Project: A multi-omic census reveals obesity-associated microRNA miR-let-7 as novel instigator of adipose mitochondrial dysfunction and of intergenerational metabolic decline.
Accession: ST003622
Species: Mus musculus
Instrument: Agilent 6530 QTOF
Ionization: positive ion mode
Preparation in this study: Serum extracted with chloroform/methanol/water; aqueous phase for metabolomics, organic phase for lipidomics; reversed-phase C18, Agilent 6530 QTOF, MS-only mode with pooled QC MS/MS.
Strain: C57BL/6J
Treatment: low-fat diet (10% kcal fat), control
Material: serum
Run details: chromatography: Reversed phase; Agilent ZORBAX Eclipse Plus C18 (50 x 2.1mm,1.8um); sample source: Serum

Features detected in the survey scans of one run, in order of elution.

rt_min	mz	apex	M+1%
4.42	429.233	2.8e3	-
4.42	467.191	2.3e3	-
4.42	175.035	1.7e3	-
4.42	253.119	1.4e3	-
4.42	474.207	1.1e3	-
4.42	242.061	9.1e2	-
4.42	680.021	6.9e2	-
4.42	223.094	6.6e2	-
4.43	512.576	1.8e3	68
4.43	280.156	1.6e3	-
4.43	223.990	1.1e3	-
4.43	419.316	7.5e2	-
4.43	319.173	3.7e3	19
4.43	213.109	1.2e3	-
4.43	238.106	1.0e3	-
4.43	536.604	9.7e2	-
4.44	723.366	2.3e3	132
4.44	660.347	7.5e2	-
4.44	151.035	6.8e2	-
4.45	724.030	1.9e3	-
4.45	459.278	1.6e3	-
4.45	309.130	1.3e3	-
4.45	102.128	1.1e3	-
4.45	421.205	1.8e3	32
4.45	497.233	1.4e3	-
4.45	68.994	7.7e2	-
4.45	289.159	7.4e2	-
4.45	332.205	6.9e2	-
4.46	389.215	2.1e3	-
4.46	380.194	1.8e3	-
4.46	866.951	8.4e2	-
4.46	867.101	7.5e2	-
4.46	497.134	4.0e3	-
4.46	117.091	2.9e3	-
4.46	430.230	1.8e3	-
4.46	171.100	8.7e2	-
4.46	460.247	6.7e2	-
4.47	210.170	3.4e3	-
4.47	231.099	1.8e3	-
4.47	302.196	1.7e3	-
